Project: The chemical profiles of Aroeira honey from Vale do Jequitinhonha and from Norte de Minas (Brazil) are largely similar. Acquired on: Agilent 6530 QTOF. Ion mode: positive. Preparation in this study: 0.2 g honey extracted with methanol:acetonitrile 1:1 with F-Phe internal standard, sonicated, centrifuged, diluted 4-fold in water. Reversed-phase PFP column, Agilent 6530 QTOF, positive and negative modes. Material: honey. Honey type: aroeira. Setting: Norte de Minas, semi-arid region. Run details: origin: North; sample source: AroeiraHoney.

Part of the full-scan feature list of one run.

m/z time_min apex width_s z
124.040 3.20 4.6e3 5 -
128.108 3.20 1.8e3 9 -
127.072 3.20 1.3e3 7 -
200.130 3.20 1.2e3 5 -
140.960 3.21 1.5e3 14 -
317.081 3.21 1.3e3 2 -
433.022 3.21 1.0e3 7 -
254.994 3.22 1.8e3 11 -
279.161 3.22 1.2e3 3 -
141.006 3.22 1.1e3 9 -
106.973 3.22 1.1e3 11 -
305.124 3.22 1.0e3 6 -
155.019 3.22 1.6e3 11 -
162.075 3.22 1.4e3 6 -
394.171 3.23 1.0e3 5 -
185.042 3.24 2.0e3 8 -
128.985 3.24 1.2e3 7 -
292.145 3.24 1.1e3 7 -
264.137 3.25 1.3e3 4 -
298.103 3.25 1.1e3 6 -
367.105 3.26 1.0e3 4 -
232.132 3.27 2.9e3 32 -
189.011 3.27 1.2e3 18 -
114.967 3.27 1.1e3 5 -
245.124 3.27 9.8e2 4 -
174.991 3.28 1.3e3 15 -
246.134 3.28 1.3e3 8 -
104.008 3.28 1.3e3 12 -
149.061 3.29 1.2e3 7 -
365.162 3.30 1.3e3 3 -
190.144 3.31 1.4e3 4 -
261.095 3.32 3.2e3 4 -
345.060 3.32 1.1e3 5 -
288.109 3.32 1.0e3 7 -
259.079 3.33 2.5e3 4 -
142.087 3.33 1.3e3 3 -
464.373 3.33 4.4e3 3 -
187.019 3.33 1.4e3 3 -
444.409 3.34 1.0e3 3 -
217.067 3.35 2.8e3 4 -
